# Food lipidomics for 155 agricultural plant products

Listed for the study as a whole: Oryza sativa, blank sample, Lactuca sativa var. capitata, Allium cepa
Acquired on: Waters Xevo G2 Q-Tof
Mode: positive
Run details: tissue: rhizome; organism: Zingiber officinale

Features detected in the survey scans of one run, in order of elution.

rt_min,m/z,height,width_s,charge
8.13,1068.336,3.6e2,3,-
8.13,673.487,3.3e2,3,-
8.14,782.571,4.9e2,2,-
8.14,692.510,4.1e2,3,-
8.14,697.493,3.5e2,2,-
8.14,690.509,2.0e3,28,-
8.14,663.663,1.0e3,4,-
8.14,772.517,5.3e2,1,-
8.14,863.779,4.2e2,3,-
8.14,926.819,3.8e2,5,-
8.14,698.484,3.6e2,2,-
8.14,809.744,8.2e2,7,1
8.14,806.724,6.3e2,3,-
8.14,912.807,3.4e2,4,-
8.15,409.385,1.6e3,6,1
8.15,391.283,1.2e3,14,1
8.15,965.762,7.6e2,3,1
8.15,1070.358,5.7e2,2,-
8.15,852.696,3.6e2,1,-
8.15,773.522,1.3e3,3,-
8.15,771.514,1.1e3,4,-
8.15,710.681,4.5e2,2,-
8.15,1140.949,4.4e2,6,-
8.15,772.533,4.1e2,4,-
8.16,884.773,1.8e3,3,-
8.16,1138.934,1.4e3,5,1
8.16,808.732,1.3e3,7,-
8.16,965.747,9.5e2,7,-
8.16,664.666,4.8e2,3,-
8.16,722.722,4.0e2,4,-
8.16,925.794,3.6e2,5,-
8.16,851.724,3.4e2,8,-
8.16,575.499,7.7e2,10,-
8.16,680.693,7.3e2,6,-
8.16,851.703,5.6e2,7,-
8.16,860.775,5.6e2,7,-
8.16,177.167,4.6e2,4,-
8.16,807.744,3.7e2,2,-
8.17,758.578,8.5e2,5,-
8.17,902.763,5.2e2,4,-
8.17,183.154,4.9e2,4,-
8.17,708.659,4.7e2,6,-
8.17,685.651,4.6e2,4,-
8.17,715.505,4.5e2,11,-
8.17,850.779,3.7e2,12,-
8.17,167.039,3.5e2,7,-
8.19,893.674,6.3e2,7,-
8.19,959.862,5.8e2,9,-
8.19,990.824,4.5e2,7,-
8.19,861.767,3.3e2,3,-
8.19,783.736,3.3e2,4,-
8.20,808.746,1.0e3,11,-
8.20,960.851,7.1e2,7,-
8.20,962.826,5.2e2,6,-
8.20,947.792,3.6e2,6,-
8.20,783.578,3.5e2,10,-
8.22,958.839,1.9e3,7,1
8.22,893.695,1.6e3,7,-
8.22,928.809,1.5e3,8,-
8.22,1003.872,1.0e3,6,-
8.22,946.806,9.9e2,4,-
8.22,575.506,8.2e2,11,1
8.22,873.664,7.6e2,10,-
8.22,894.710,7.4e2,6,1
8.22,917.798,5.8e2,8,-
8.22,956.828,4.5e2,6,1
8.22,855.741,4.1e2,5,-
8.22,427.371,3.4e2,11,-
8.22,873.576,3.3e2,6,-
8.24,1002.851,9.3e2,7,-
8.24,944.833,6.0e2,6,-
8.24,599.503,4.7e2,9,-
8.24,952.835,4.3e2,7,-
8.26,1287.026,4.3e2,7,-
8.28,693.715,9.1e2,7,-
8.28,998.707,5.4e2,7,-
8.28,688.504,3.5e2,11,-
8.29,834.753,1.9e3,7,1
8.29,903.739,5.2e2,4,-
8.29,927.818,4.7e2,6,-
8.31,939.802,1.8e3,5,-
8.31,941.824,1.4e3,7,-
8.31,797.718,1.0e3,7,-
8.31,1028.881,4.4e2,4,1
8.31,809.731,3.5e2,5,-
8.32,912.791,1.0e3,6,-
8.32,1166.978,4.3e2,9,-
8.33,1164.947,1.8e3,6,-
8.33,128.112,3.4e2,4,-
8.34,713.654,9.6e2,5,-
8.34,972.805,4.2e2,3,-
8.34,171.152,3.8e2,9,-
8.35,939.817,1.8e3,5,-
8.35,714.665,1.0e3,4,1
8.35,1015.879,4.5e2,5,-
8.35,759.560,4.3e2,3,-
8.35,969.815,4.1e2,7,-
8.35,427.380,3.6e2,4,-
8.35,695.466,3.6e2,16,-
8.35,1152.956,3.3e2,4,-
8.35,1000.865,3.3e2,3,-
8.36,1014.888,7.0e2,5,-
8.36,968.837,5.2e2,8,-
8.36,655.610,4.7e2,3,1
8.36,903.757,4.1e2,3,-
8.36,798.755,4.0e2,3,-
8.36,717.515,3.8e2,5,-
8.37,926.816,9.4e2,10,-
8.38,824.770,7.4e2,4,-
8.38,111.090,5.8e2,3,-
8.38,966.860,4.6e2,3,-
8.39,714.503,9.3e2,3,-
8.39,810.752,7.8e2,5,-
8.39,697.471,4.1e2,6,-
8.40,925.808,1.0e3,5,-
8.40,691.532,4.8e2,3,-
8.40,692.521,4.6e2,1,-
8.40,969.831,4.3e2,5,-
8.40,688.484,3.3e2,6,-
8.41,170.133,9.1e2,5,-
8.41,848.785,8.5e2,2,-
8.41,575.495,7.4e2,1,-
8.41,188.958,6.4e2,9,-
8.41,863.795,4.5e2,5,-
8.41,888.800,4.0e2,2,-
8.41,719.446,3.4e2,2,-
8.41,758.569,1.1e3,6,1
8.41,941.835,9.8e2,5,-
8.41,992.793,5.9e2,3,-
8.42,824.760,7.2e2,4,-
8.42,171.148,5.8e2,7,-
8.42,977.818,5.6e2,4,-
8.42,129.105,3.4e2,8,-
8.42,690.506,1.8e3,21,-
8.42,860.771,1.7e3,6,-
8.42,924.808,1.5e3,2,-
8.42,301.220,6.8e2,3,-
8.42,167.035,4.4e2,13,-
8.42,151.126,3.4e2,5,-
8.42,782.596,3.3e2,2,-
8.43,139.124,4.5e2,3,-
8.43,974.866,1.2e3,5,1
8.43,188.964,6.0e2,4,-
8.43,125.110,4.3e2,7,-
8.44,993.790,7.3e2,4,1
8.44,1029.888,5.9e2,2,-
8.44,914.802,5.1e2,2,-
8.44,797.744,3.8e2,2,-
8.45,810.764,1.1e3,5,-
8.46,864.798,8.2e2,5,-
8.46,691.506,6.8e2,21,-
8.46,966.852,4.3e2,4,-
8.46,878.816,6.7e2,13,-
8.46,928.799,5.2e2,5,-
8.46,149.022,5.1e2,4,-
8.47,920.818,7.3e2,7,-
8.47,905.801,7.2e2,3,-
8.47,575.488,7.0e2,7,-
8.47,949.782,5.9e2,5,-
8.47,932.826,3.7e2,7,-
8.47,923.790,3.6e2,5,-
8.49,978.866,1.2e3,6,1
8.49,869.707,1.0e3,7,-
8.49,852.795,7.2e2,8,-
8.49,979.847,7.2e2,7,-
8.49,279.159,3.6e2,8,-
8.49,796.748,3.3e2,4,-
8.50,948.791,1.1e3,6,-
8.50,811.756,8.8e2,5,-
8.50,758.584,6.2e2,9,-
8.50,691.522,6.0e2,7,-
8.50,870.698,6.0e2,7,-
8.50,782.743,4.6e2,7,-
8.50,937.819,4.4e2,7,-
8.50,951.835,3.5e2,5,-
8.50,695.465,3.4e2,5,-
8.50,949.759,3.2e2,4,-
8.51,576.502,6.1e2,7,-
8.51,982.716,3.5e2,13,-
8.53,783.733,4.4e2,5,-
8.53,905.827,4.3e2,11,-
8.55,945.827,1.1e3,7,1
8.55,903.825,1.0e3,5,-
8.55,990.874,9.2e2,7,-
8.55,1005.885,5.1e2,6,-
8.55,930.807,4.1e2,7,-
8.56,810.751,1.4e3,10,1
8.56,879.741,8.6e2,6,-
8.56,715.523,4.3e2,18,-
8.57,183.149,3.9e2,9,-
8.59,880.746,7.9e2,7,-
8.59,139.122,4.1e2,11,-
8.59,912.785,4.0e2,7,-
8.60,149.933,1.1e3,14,-
8.60,409.382,6.3e2,5,-
8.60,575.511,5.5e2,8,-
8.60,980.707,5.1e2,5,-
8.60,688.491,4.2e2,4,-
8.61,837.778,1.2e3,7,-
8.61,832.731,1.1e3,4,-
